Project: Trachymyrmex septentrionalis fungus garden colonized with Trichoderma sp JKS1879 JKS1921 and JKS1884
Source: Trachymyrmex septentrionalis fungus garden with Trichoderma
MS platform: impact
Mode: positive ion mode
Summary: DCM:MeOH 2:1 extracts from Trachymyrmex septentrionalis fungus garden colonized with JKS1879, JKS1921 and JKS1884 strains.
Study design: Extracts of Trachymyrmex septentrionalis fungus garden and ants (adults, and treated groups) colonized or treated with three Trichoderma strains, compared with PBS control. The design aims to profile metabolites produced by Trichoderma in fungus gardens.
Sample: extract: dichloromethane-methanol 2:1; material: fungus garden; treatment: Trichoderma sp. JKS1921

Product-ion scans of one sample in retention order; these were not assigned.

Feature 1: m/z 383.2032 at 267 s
102.1005 (8), 121.1049 (10), 123.1223 (8), 145.0540 (16), 149.0938 (8), 153.0592 (12), 195.0994 (25), 202.1117 (12), 210.0871 (100), 235.0936 (9), 261.1114 (9), 295.1150 (80), 296.1210 (19), 313.2030 (8)

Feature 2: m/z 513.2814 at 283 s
136.0745 (8), 157.1081 (10), 171.1145 (6), 187.0897 (6), 191.1095 (8), 215.0399 (7), 275.1313 (8), 329.1229 (8), 336.2098 (7), 387.2151 (59), 388.2171 (11), 424.1743 (9), 455.2884 (13), 513.2830 (100)

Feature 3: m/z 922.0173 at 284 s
198.1252 (8), 226.1253 (9), 259.0919 (9), 271.0914 (10), 298.3508 (8), 301.0997 (9), 303.1540 (15), 305.1798 (12), 360.2071 (7), 409.1752 (9), 448.1667 (8), 527.2462 (8), 643.1342 (7), 922.0208 (100)

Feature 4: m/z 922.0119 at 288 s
116.0747 (6), 133.0661 (12), 221.1229 (7), 262.0881 (6), 263.1410 (8), 263.1765 (9), 306.1791 (6), 341.1766 (6), 380.0022 (6), 459.2167 (7), 538.2714 (6), 596.2905 (6), 789.9841 (6), 922.0184 (100)

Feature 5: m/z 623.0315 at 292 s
289.9412 (6), 331.9537 (11), 351.9602 (9), 393.9696 (19), 413.9758 (16), 415.9718 (13), 455.9859 (19), 457.9841 (7), 475.9934 (21), 477.9886 (35), 540.0057 (100), 541.0068 (13), 558.0165 (35), 623.0315 (97)

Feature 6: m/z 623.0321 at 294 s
289.9439 (7), 331.9524 (12), 351.9601 (11), 393.9691 (23), 413.9766 (15), 415.9716 (15), 455.9870 (21), 457.9823 (7), 475.9935 (22), 477.9892 (39), 540.0062 (100), 541.0081 (13), 558.0176 (34), 623.0327 (93)

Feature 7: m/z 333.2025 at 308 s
107.0919 (3), 123.0855 (3), 145.0527 (3), 157.1072 (3), 202.1130 (6), 203.0601 (3), 209.1373 (3), 211.1584 (3), 213.0498 (4), 239.0484 (3), 269.1021 (7), 275.1514 (3), 317.2049 (5), 333.2023 (100)

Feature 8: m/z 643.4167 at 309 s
333.2022 (100), 334.2054 (19), 335.2164 (15)

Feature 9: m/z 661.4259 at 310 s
207.1002 (100), 208.1064 (14), 222.1244 (35), 263.1253 (22), 333.2027 (76), 334.2044 (24), 335.2191 (49), 349.1735 (14), 351.2124 (98), 352.2145 (22), 367.1772 (13), 369.1834 (10), 398.2392 (18), 399.2368 (9)

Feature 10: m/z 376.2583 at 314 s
208.1452 (7), 209.1299 (29), 210.1141 (2), 210.1313 (3), 218.1296 (9), 219.1151 (3), 275.1750 (12), 292.2019 (37), 293.1867 (22), 294.1853 (4), 302.1858 (41), 303.1880 (7), 358.2485 (3), 376.2578 (100)

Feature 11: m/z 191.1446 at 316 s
103.0611 (19), 105.0649 (6), 107.0540 (100), 108.0571 (8), 118.0695 (7), 121.0280 (5), 121.0684 (45), 132.0579 (11), 133.0700 (6), 133.1044 (6), 136.0858 (7), 146.0771 (17), 149.0974 (12), 161.0974 (13)

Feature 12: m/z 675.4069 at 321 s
163.1113 (5), 194.0919 (7), 222.1229 (18), 233.1160 (3), 261.1101 (100), 262.1137 (15), 263.1254 (66), 264.1291 (5), 333.2013 (8), 347.1822 (5), 349.1967 (33), 350.2006 (5), 351.2133 (65), 352.2177 (6)

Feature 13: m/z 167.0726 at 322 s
95.0546 (55), 96.0577 (3), 110.0412 (2), 111.0491 (10), 112.0520 (2), 121.0336 (100), 122.0362 (7), 123.0485 (15), 149.0629 (11), 150.0648 (3), 151.0768 (5)

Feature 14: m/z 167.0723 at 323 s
95.0534 (36), 96.0578 (3), 107.0472 (2), 111.0474 (7), 121.0333 (100), 122.0362 (9), 123.0474 (70), 123.0860 (5), 124.0519 (9), 124.1029 (2), 139.0412 (2), 149.0625 (11), 151.0783 (23), 152.0792 (2)

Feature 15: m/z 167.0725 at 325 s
95.0545 (33), 105.0783 (6), 107.0559 (7), 111.0495 (8), 121.0322 (100), 122.0357 (9), 123.0490 (44), 124.0364 (5), 124.0520 (6), 124.0953 (11), 149.0614 (12), 151.0813 (6)

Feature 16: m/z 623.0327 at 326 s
289.9444 (6), 331.9525 (12), 351.9614 (10), 393.9695 (25), 413.9767 (16), 415.9719 (13), 455.9855 (20), 457.9838 (7), 475.9938 (24), 477.9889 (41), 540.0056 (100), 541.0091 (12), 558.0161 (35), 623.0322 (92)

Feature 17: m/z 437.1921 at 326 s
142.0523 (26), 154.1259 (6), 166.1286 (7), 194.1959 (6), 204.1715 (6), 212.1305 (27), 222.1885 (9), 240.2024 (6), 245.0676 (5), 266.1693 (7), 268.1906 (81), 291.1977 (6), 365.1709 (9), 437.1919 (100)

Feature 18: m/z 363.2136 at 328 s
127.0768 (7), 135.0833 (6), 205.0358 (7), 207.0766 (8), 235.0577 (8), 249.1211 (7), 259.0466 (9), 293.1434 (7), 295.0832 (8), 297.1281 (6), 331.1777 (12), 338.1771 (7), 347.1731 (8), 363.2120 (100)

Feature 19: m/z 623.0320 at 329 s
331.9534 (11), 351.9595 (7), 393.9689 (20), 413.9766 (15), 415.9720 (13), 455.9872 (17), 457.9840 (7), 475.9927 (22), 477.9898 (40), 478.9870 (5), 540.0056 (98), 541.0076 (10), 558.0172 (33), 623.0331 (100)

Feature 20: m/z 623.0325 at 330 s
289.9437 (5), 331.9533 (9), 351.9595 (7), 393.9688 (16), 413.9754 (13), 415.9714 (13), 455.9867 (18), 457.9853 (6), 475.9933 (20), 477.9889 (36), 540.0054 (93), 541.0065 (12), 558.0159 (27), 623.0317 (100)

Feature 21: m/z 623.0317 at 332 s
289.9413 (7), 331.9530 (8), 351.9609 (8), 393.9705 (21), 413.9780 (12), 415.9718 (15), 455.9861 (18), 457.9836 (5), 475.9933 (21), 477.9892 (36), 540.0065 (98), 541.0090 (12), 558.0151 (33), 623.0317 (100)

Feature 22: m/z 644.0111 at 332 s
217.1221 (4), 250.1521 (5), 279.2367 (11), 282.2807 (15), 300.2899 (9), 318.2997 (54), 319.3000 (6), 331.1872 (36), 332.1921 (12), 333.1986 (11), 335.2191 (100), 336.2194 (12), 602.0325 (5), 644.0160 (10)

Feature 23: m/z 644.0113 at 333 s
106.0816 (2), 194.1171 (2), 331.1877 (100), 332.1918 (18), 333.1948 (7), 335.2171 (29), 336.2171 (7)

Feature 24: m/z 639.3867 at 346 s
293.2564 (2), 331.1871 (100), 332.1896 (15), 333.2014 (15), 383.1729 (2)

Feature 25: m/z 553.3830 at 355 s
142.1244 (13), 168.1776 (26), 169.1796 (10), 222.1867 (38), 224.2006 (18), 268.1926 (7), 270.1463 (10), 307.2796 (14), 309.2965 (9), 335.2674 (8), 353.2805 (12), 381.2745 (100), 382.2731 (19), 394.2957 (7)

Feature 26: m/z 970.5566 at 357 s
136.0798 (14), 282.1819 (24), 355.2062 (28), 375.2200 (25), 395.2617 (19), 440.2501 (52), 441.2570 (17), 523.3279 (16), 568.3092 (16), 652.3671 (19), 738.4268 (31), 739.4359 (16), 769.4866 (100), 770.4883 (43)

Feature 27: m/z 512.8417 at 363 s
118.1272 (17), 184.1711 (29), 212.1662 (90), 269.1849 (100), 270.1894 (17), 271.1420 (15), 271.1785 (16), 299.1718 (36), 328.1976 (15), 340.2564 (21), 356.1923 (15), 368.2537 (40), 427.2713 (15), 455.2599 (20)

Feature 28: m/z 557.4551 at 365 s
119.0889 (13), 161.1338 (20), 171.1199 (10), 173.1326 (10), 175.1507 (21), 187.1474 (17), 189.1643 (15), 197.1328 (12), 265.2180 (10), 279.2310 (12), 291.2320 (10), 303.2307 (10), 382.2792 (13), 557.4545 (100)

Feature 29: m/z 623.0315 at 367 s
211.1452 (12), 324.2272 (13), 331.9530 (13), 351.9618 (7), 393.9691 (26), 413.9760 (16), 415.9723 (15), 455.9861 (18), 475.9944 (20), 477.9877 (42), 540.0043 (97), 541.0076 (12), 558.0150 (33), 623.0306 (100)

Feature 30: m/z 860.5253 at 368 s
296.1938 (34), 300.1579 (47), 381.2461 (32), 413.2398 (48), 498.2932 (100), 509.3018 (48), 544.3373 (35), 545.3337 (38), 594.3629 (43), 612.4061 (89), 613.4120 (27), 711.4025 (51), 810.4724 (23), 825.5223 (40)

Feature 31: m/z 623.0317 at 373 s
211.1456 (14), 324.2276 (21), 331.9523 (11), 393.9704 (18), 409.2807 (9), 413.9763 (16), 415.9718 (11), 455.9873 (18), 475.9946 (21), 477.9886 (36), 540.0052 (100), 541.0082 (13), 558.0168 (34), 623.0305 (92)

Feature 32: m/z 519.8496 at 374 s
118.1270 (15), 184.1710 (23), 212.1655 (72), 269.1858 (100), 270.1883 (17), 271.1399 (14), 271.1765 (13), 299.1705 (31), 340.2581 (26), 356.1924 (29), 368.2531 (54), 384.2226 (14), 441.2776 (13), 453.3051 (20)

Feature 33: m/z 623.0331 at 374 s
211.1451 (22), 324.2271 (24), 331.9526 (11), 393.9703 (21), 409.2797 (11), 413.9757 (17), 415.9718 (14), 455.9864 (19), 475.9919 (23), 477.9881 (38), 540.0047 (100), 541.0073 (11), 558.0151 (34), 623.0324 (93)

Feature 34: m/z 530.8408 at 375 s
118.1271 (40), 129.1058 (8), 184.1713 (41), 212.1653 (100), 213.1682 (12), 231.2082 (8), 242.1497 (9), 269.1855 (99), 270.1885 (18), 310.2092 (7), 340.2584 (25), 368.2544 (38), 369.2533 (9), 453.3049 (12)

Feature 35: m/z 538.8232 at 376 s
289.1557 (2), 312.6721 (2), 338.6872 (4), 339.1921 (3), 352.1916 (5), 404.7344 (3), 466.2686 (2), 520.8152 (5), 521.3143 (4), 529.8178 (28), 530.3183 (15), 530.8190 (6), 536.6124 (5), 538.8230 (100)

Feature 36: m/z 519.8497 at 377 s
118.1267 (17), 129.1055 (15), 184.1702 (26), 212.1651 (86), 269.1862 (100), 270.1896 (16), 271.1397 (18), 271.1739 (17), 299.1703 (37), 340.2585 (23), 356.1922 (26), 368.2526 (45), 384.2236 (19), 453.3053 (13)

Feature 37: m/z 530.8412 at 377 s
118.1280 (30), 129.1048 (16), 184.1712 (43), 212.1657 (94), 213.1684 (12), 231.2018 (13), 269.1853 (100), 270.1938 (19), 299.1772 (10), 317.2072 (22), 318.2122 (15), 340.2602 (39), 368.2550 (26), 369.2559 (15)

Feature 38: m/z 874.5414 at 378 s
296.1978 (17), 300.1558 (36), 381.2473 (27), 413.2398 (58), 498.2943 (28), 512.3065 (100), 513.3103 (28), 523.3207 (21), 608.3752 (31), 612.4077 (51), 613.4117 (20), 626.4205 (19), 725.4214 (33), 839.5378 (24)

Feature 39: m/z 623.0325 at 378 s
289.9435 (5), 331.9547 (12), 351.9614 (6), 393.9700 (18), 413.9773 (11), 415.9717 (13), 455.9852 (17), 457.9825 (7), 475.9921 (24), 477.9884 (38), 540.0059 (100), 541.0102 (12), 558.0175 (34), 623.0330 (92)

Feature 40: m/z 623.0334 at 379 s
289.9441 (7), 331.9535 (13), 351.9630 (8), 393.9700 (20), 413.9775 (15), 415.9732 (16), 455.9857 (19), 457.9823 (7), 475.9949 (19), 477.9881 (39), 540.0061 (100), 541.0093 (13), 558.0180 (34), 623.0336 (99)

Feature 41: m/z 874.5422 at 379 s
184.0749 (62), 296.1961 (38), 381.2508 (40), 399.2225 (38), 413.2411 (27), 440.2482 (28), 498.2899 (100), 512.3071 (34), 608.3701 (26), 612.4088 (62), 634.3866 (36), 711.4042 (24), 725.4217 (49), 839.5453 (22)

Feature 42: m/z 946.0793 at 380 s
282.1812 (7), 355.1967 (21), 440.2489 (30), 441.2531 (8), 653.3627 (25), 654.3629 (7), 738.4143 (35), 739.4243 (11), 754.4844 (100), 755.4874 (39), 756.4906 (7), 768.4981 (19), 769.5016 (10), 851.5023 (10)

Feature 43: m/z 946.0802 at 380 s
270.1472 (9), 355.1966 (27), 440.2495 (39), 441.2517 (9), 653.3630 (27), 654.3652 (13), 738.4134 (39), 739.4196 (16), 754.4841 (100), 755.4866 (43), 756.4909 (10), 768.5016 (18), 769.5030 (10), 851.5015 (13)

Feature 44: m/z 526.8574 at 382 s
118.1265 (21), 198.1866 (55), 226.1809 (100), 227.1850 (16), 257.1232 (15), 271.1392 (19), 271.1748 (19), 283.2010 (95), 284.2038 (19), 299.1700 (41), 354.2748 (16), 356.1914 (28), 382.2698 (36), 467.3195 (17)

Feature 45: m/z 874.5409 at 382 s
296.1972 (19), 300.1555 (30), 381.2495 (27), 412.2556 (19), 413.2394 (47), 498.2910 (100), 499.2927 (28), 608.3778 (27), 612.4072 (58), 613.4097 (17), 725.4196 (67), 726.4239 (19), 824.4838 (19), 839.5359 (32)

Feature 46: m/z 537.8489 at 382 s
118.1252 (26), 198.1868 (94), 199.1896 (17), 226.1807 (100), 227.1849 (11), 231.2101 (21), 242.1464 (8), 283.1985 (58), 284.1991 (15), 310.2039 (9), 354.2777 (10), 382.2715 (24), 383.2803 (8), 534.3046 (8)

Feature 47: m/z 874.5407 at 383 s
184.0750 (32), 300.1554 (31), 381.2503 (25), 412.2523 (16), 413.2366 (47), 414.2452 (14), 498.2901 (100), 499.2970 (23), 608.3708 (23), 612.4077 (50), 626.3458 (16), 725.4220 (49), 726.4194 (23), 839.5292 (25)

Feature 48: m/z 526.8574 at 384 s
118.1265 (28), 198.1855 (45), 200.1031 (20), 226.1800 (78), 271.1407 (36), 283.2007 (100), 284.2044 (18), 285.1600 (16), 299.1726 (38), 328.2081 (15), 354.2779 (15), 356.1938 (36), 382.2687 (23), 384.2150 (20)

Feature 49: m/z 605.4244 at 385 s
101.0777 (2), 128.0754 (1), 215.1751 (8), 237.1626 (2), 256.1286 (23), 257.1314 (5), 341.2129 (1), 345.2252 (2), 369.2125 (9), 370.2167 (2), 403.2675 (1), 482.2968 (2), 561.3365 (1), 605.4227 (100)

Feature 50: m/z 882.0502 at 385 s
296.1959 (26), 300.1558 (48), 381.2497 (29), 413.2368 (71), 498.2919 (39), 512.3054 (100), 513.3074 (30), 523.3176 (23), 608.3735 (18), 626.4204 (40), 634.3884 (18), 711.4014 (17), 725.4156 (28), 853.5546 (25)

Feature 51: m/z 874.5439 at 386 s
296.2010 (27), 300.1559 (25), 381.2510 (35), 413.2409 (27), 440.2518 (26), 498.2930 (100), 512.3084 (23), 612.4074 (57), 613.4085 (25), 622.3947 (31), 648.4078 (22), 667.3757 (19), 711.4062 (39), 853.5513 (19)

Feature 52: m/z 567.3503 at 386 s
101.0761 (14), 128.0750 (12), 196.1515 (12), 214.1537 (10), 228.1339 (9), 247.0807 (11), 256.1297 (100), 257.1349 (26), 271.1306 (46), 297.2414 (16), 369.2136 (17), 564.4036 (13), 564.6377 (14), 565.3332 (9)

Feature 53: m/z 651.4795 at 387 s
166.0989 (8), 167.1004 (4), 177.1266 (66), 178.1293 (9), 195.1033 (6), 195.1383 (12), 207.0955 (5), 221.1157 (4), 235.1314 (3), 319.2234 (12), 337.2340 (100), 338.2390 (19), 339.1915 (6), 649.4535 (12)

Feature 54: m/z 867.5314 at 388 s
256.1303 (29), 296.1965 (18), 355.1955 (63), 381.2485 (47), 440.2507 (100), 441.2530 (26), 442.2628 (24), 454.2655 (40), 509.3101 (19), 612.4124 (20), 626.4218 (74), 627.4260 (24), 667.3755 (64), 668.3837 (24)

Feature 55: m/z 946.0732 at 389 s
282.1805 (11), 355.1964 (20), 395.2636 (10), 440.2469 (31), 631.4236 (10), 653.3630 (24), 738.4161 (22), 739.4184 (12), 768.4969 (44), 769.4860 (100), 770.4861 (42), 771.4927 (11), 837.4846 (27), 838.4861 (12)

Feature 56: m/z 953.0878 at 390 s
341.2054 (40), 342.2078 (8), 355.1964 (18), 440.2495 (30), 523.3229 (7), 653.3619 (23), 654.3657 (9), 738.4147 (36), 739.4175 (13), 768.4983 (100), 769.5001 (47), 770.5035 (11), 777.4479 (9), 851.5001 (12)

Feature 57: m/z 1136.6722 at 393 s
270.1443 (11), 355.1967 (46), 440.2487 (98), 441.2505 (25), 568.3062 (15), 653.3615 (71), 654.3630 (25), 738.4138 (100), 739.4183 (39), 740.4212 (9), 851.5011 (28), 852.5028 (14), 938.5280 (10), 1136.6720 (11)

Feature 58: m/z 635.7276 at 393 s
169.1357 (13), 197.1309 (29), 199.1105 (54), 214.1205 (14), 270.1447 (100), 271.1506 (14), 282.1815 (71), 299.1705 (40), 355.1961 (95), 356.2008 (17), 374.2380 (12), 384.2223 (19), 395.2650 (13), 440.2497 (33)

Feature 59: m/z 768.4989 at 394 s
169.1357 (24), 197.1306 (40), 282.1809 (100), 283.1836 (19), 319.2250 (21), 339.2009 (9), 356.2303 (13), 357.2110 (11), 367.2607 (8), 374.2378 (16), 395.2651 (32), 396.2698 (8), 523.3251 (9), 768.5023 (32)

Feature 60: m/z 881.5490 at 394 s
184.0734 (36), 296.1945 (28), 300.1552 (47), 381.2488 (38), 413.2366 (56), 498.2911 (30), 512.3060 (100), 513.3065 (27), 612.4042 (59), 613.4114 (25), 622.3947 (24), 626.4189 (25), 648.4039 (26), 725.4193 (36)

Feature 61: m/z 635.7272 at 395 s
169.1323 (16), 197.1333 (19), 199.1087 (41), 214.1185 (19), 242.1485 (18), 270.1424 (77), 282.1823 (61), 289.1824 (15), 299.1676 (49), 353.2046 (15), 355.1977 (100), 357.2064 (16), 440.2485 (29), 523.3238 (14)

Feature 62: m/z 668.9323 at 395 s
212.1656 (39), 269.1859 (75), 299.1718 (33), 340.2593 (37), 356.1931 (20), 368.2532 (100), 369.2569 (25), 384.2230 (21), 441.2816 (13), 453.3062 (60), 454.3090 (14), 469.2772 (15), 512.2840 (15), 597.3347 (16)

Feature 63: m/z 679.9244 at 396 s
118.1279 (30), 184.1705 (10), 212.1640 (48), 231.2062 (14), 242.1512 (12), 269.1858 (87), 270.1871 (12), 299.1760 (9), 340.2609 (33), 368.2524 (100), 369.2573 (22), 453.3058 (47), 454.3091 (14), 608.3665 (11)

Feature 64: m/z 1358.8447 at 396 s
221.1604 (5), 354.1756 (8), 358.1718 (5), 437.1913 (5), 457.1194 (5), 467.3417 (10), 481.1866 (5), 544.3464 (5), 552.5289 (5), 580.3755 (5), 720.3630 (5), 867.4627 (5), 1337.8899 (5), 1358.8542 (100)

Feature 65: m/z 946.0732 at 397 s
282.1809 (18), 341.1836 (26), 355.1967 (13), 440.2489 (22), 454.2655 (22), 653.3649 (17), 667.3758 (21), 724.4002 (14), 738.4139 (19), 752.4324 (24), 768.4982 (64), 769.4876 (100), 770.4886 (42), 837.4827 (27)

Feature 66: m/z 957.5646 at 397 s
341.1782 (25), 355.1949 (34), 440.2487 (47), 653.3644 (25), 738.4177 (27), 739.4139 (19), 752.4240 (18), 768.5027 (27), 769.4872 (52), 770.4958 (30), 790.4830 (63), 791.4729 (100), 792.4694 (41), 837.4897 (19)

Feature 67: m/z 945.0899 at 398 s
282.1812 (11), 355.1964 (14), 374.2391 (8), 440.2492 (30), 523.3235 (9), 653.3619 (20), 654.3647 (8), 738.4142 (31), 739.4191 (14), 768.4980 (100), 769.4993 (52), 770.4985 (16), 851.5002 (9), 922.5438 (10)

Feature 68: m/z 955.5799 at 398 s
282.1830 (13), 355.1970 (41), 440.2493 (67), 441.2537 (16), 653.3642 (46), 654.3622 (19), 738.4136 (55), 739.4166 (27), 768.5003 (24), 769.4841 (100), 770.4853 (43), 790.4805 (79), 791.4822 (40), 851.4977 (16)

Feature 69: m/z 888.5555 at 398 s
296.1945 (33), 300.1546 (45), 381.2480 (31), 413.2371 (77), 414.2449 (25), 498.2917 (20), 512.3073 (100), 513.3080 (18), 608.3810 (24), 626.4243 (33), 627.4299 (17), 739.4330 (41), 740.4347 (23), 853.5443 (18)

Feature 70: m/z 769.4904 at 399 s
169.1362 (18), 197.1293 (33), 228.1714 (5), 229.1560 (7), 246.1818 (6), 282.1807 (100), 283.1839 (19), 367.2694 (7), 395.2634 (24), 396.2720 (7), 411.2235 (5), 524.3086 (14), 652.3691 (5), 769.4838 (28)

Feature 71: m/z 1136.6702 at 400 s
270.1444 (8), 355.1966 (49), 356.1990 (9), 440.2486 (92), 441.2523 (25), 568.3088 (17), 653.3633 (68), 654.3658 (26), 738.4152 (100), 739.4187 (37), 740.4284 (8), 851.5019 (27), 852.5054 (15), 1136.6774 (11)

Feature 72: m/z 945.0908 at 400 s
282.1802 (15), 355.1978 (26), 395.2651 (12), 440.2500 (43), 523.3220 (14), 639.3466 (11), 653.3651 (16), 724.3986 (19), 738.4170 (20), 768.5021 (47), 769.4850 (100), 770.4887 (42), 771.4874 (14), 837.4905 (15)

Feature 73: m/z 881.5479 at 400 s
296.1989 (21), 300.1562 (45), 381.2495 (39), 413.2372 (58), 426.2701 (25), 498.2907 (100), 499.2998 (26), 612.4047 (69), 613.4130 (25), 622.3949 (31), 725.4199 (72), 726.4194 (34), 824.4927 (20), 853.5485 (34)

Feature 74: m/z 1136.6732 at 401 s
270.1444 (11), 355.1976 (50), 440.2499 (95), 441.2531 (24), 568.3087 (20), 653.3639 (66), 654.3662 (26), 738.4164 (100), 739.4182 (45), 740.4158 (10), 851.4987 (27), 852.5046 (14), 938.5356 (11), 1136.6753 (11)

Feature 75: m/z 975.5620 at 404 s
355.1930 (9), 440.2469 (15), 441.2491 (7), 568.3079 (6), 653.3649 (15), 738.4050 (15), 739.4182 (7), 769.4885 (12), 770.4905 (6), 791.4630 (39), 792.4757 (17), 851.5018 (9), 972.5481 (7), 975.5641 (100)

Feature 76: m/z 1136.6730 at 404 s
270.1506 (15), 355.1979 (65), 440.2525 (100), 441.2518 (39), 568.3075 (20), 653.3575 (54), 654.3722 (23), 738.4166 (96), 739.4205 (45), 851.4992 (26), 852.5072 (12), 938.5435 (11), 1033.6149 (12), 1136.6772 (13)

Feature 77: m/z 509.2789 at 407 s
107.0834 (1), 109.0688 (2), 207.0966 (1), 257.3217 (1), 319.1275 (1), 397.1597 (1), 453.2181 (11), 454.2179 (4), 467.3108 (10), 468.3262 (3), 469.3269 (2), 485.3229 (2), 493.3198 (1), 509.2765 (100)

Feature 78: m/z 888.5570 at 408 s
296.1969 (25), 300.1557 (36), 381.2522 (27), 413.2374 (62), 426.2708 (17), 512.3072 (100), 513.3112 (35), 537.3395 (17), 612.4084 (57), 613.4120 (17), 622.3945 (26), 739.4381 (45), 740.4430 (17), 853.5571 (24)

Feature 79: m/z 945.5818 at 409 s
282.1805 (14), 355.1980 (24), 395.2644 (14), 440.2501 (35), 441.2539 (12), 523.3218 (10), 653.3628 (26), 654.3670 (10), 738.4153 (32), 739.4193 (15), 769.4841 (100), 770.4894 (50), 771.4898 (11), 922.5385 (11)

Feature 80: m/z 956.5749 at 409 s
282.1826 (21), 355.1973 (45), 440.2469 (52), 441.2563 (18), 653.3629 (30), 654.3654 (13), 738.4151 (40), 739.4208 (22), 769.4856 (45), 770.4791 (37), 771.4767 (14), 791.4636 (100), 792.4714 (37), 851.4985 (21)

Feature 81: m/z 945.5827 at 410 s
282.1839 (15), 355.1942 (34), 356.1998 (11), 357.2097 (13), 395.2660 (22), 440.2547 (28), 653.3741 (20), 682.6346 (11), 738.4131 (33), 739.4156 (13), 769.4799 (100), 770.4890 (38), 851.5052 (15), 922.5348 (14)

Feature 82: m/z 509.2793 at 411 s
172.0880 (6), 183.1258 (5), 211.1120 (6), 256.3027 (8), 260.0535 (7), 284.3230 (16), 361.2324 (7), 377.3202 (6), 419.1422 (6), 453.2148 (10), 465.4968 (5), 469.3392 (7), 507.3067 (9), 509.2765 (100)

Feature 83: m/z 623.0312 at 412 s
289.9422 (8), 331.9526 (15), 351.9597 (8), 393.9710 (22), 413.9741 (12), 415.9726 (15), 455.9863 (20), 457.9825 (8), 475.9922 (28), 477.9897 (41), 540.0057 (100), 541.0098 (13), 558.0159 (31), 623.0331 (100)

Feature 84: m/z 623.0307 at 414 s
289.9443 (7), 331.9545 (11), 351.9581 (8), 393.9701 (22), 413.9761 (15), 415.9718 (13), 455.9873 (18), 457.9815 (6), 475.9915 (25), 477.9889 (39), 540.0043 (100), 541.0071 (14), 558.0153 (38), 623.0322 (100)

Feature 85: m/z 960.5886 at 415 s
282.1815 (25), 355.1942 (41), 395.2636 (18), 440.2539 (53), 441.2539 (17), 653.3616 (37), 654.3575 (14), 738.4159 (57), 739.4197 (20), 769.4834 (37), 770.4855 (25), 783.4972 (100), 784.5029 (51), 791.4632 (19)

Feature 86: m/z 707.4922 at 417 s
151.0740 (1), 158.0833 (1), 163.1217 (1), 177.1123 (1), 184.0710 (1), 195.0781 (1), 220.1503 (1), 221.1172 (1), 235.1236 (1), 262.1491 (1), 307.1748 (1), 363.2806 (1), 704.8757 (1), 707.4920 (100)

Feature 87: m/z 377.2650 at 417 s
142.0811 (15), 155.0914 (13), 157.1035 (100), 158.1098 (12), 159.1190 (51), 183.1192 (43), 195.1165 (11), 209.1344 (21), 210.1358 (11), 223.1443 (15), 249.1590 (24), 250.1751 (30), 251.1785 (16), 375.3109 (13)

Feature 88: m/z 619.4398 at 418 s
289.9404 (3), 331.9516 (4), 351.9597 (4), 393.9694 (10), 413.9763 (6), 415.9723 (6), 455.9851 (8), 457.9814 (3), 475.9913 (8), 477.9888 (15), 540.0059 (39), 541.0070 (3), 558.0156 (13), 619.4395 (100)

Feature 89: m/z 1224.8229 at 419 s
368.2536 (28), 453.3065 (81), 454.3107 (19), 510.3282 (14), 567.3504 (42), 568.3497 (15), 666.4185 (65), 667.4238 (26), 751.4719 (100), 752.4743 (46), 808.4918 (42), 809.4916 (21), 921.5772 (57), 922.5839 (27)

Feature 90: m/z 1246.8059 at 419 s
169.1003 (1), 184.0760 (1), 519.2641 (1), 584.1523 (1), 584.1896 (1), 666.6354 (3), 667.6451 (1), 988.0635 (1), 992.2775 (1), 1042.6650 (1), 1043.6671 (1), 1044.6584 (1), 1246.8069 (100)

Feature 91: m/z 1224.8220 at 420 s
368.2531 (46), 453.3074 (100), 454.3109 (26), 510.3290 (16), 540.3171 (15), 567.3492 (44), 666.4203 (79), 667.4218 (33), 751.4752 (97), 752.4809 (51), 808.4906 (45), 809.4906 (22), 921.5828 (46), 922.5878 (22)
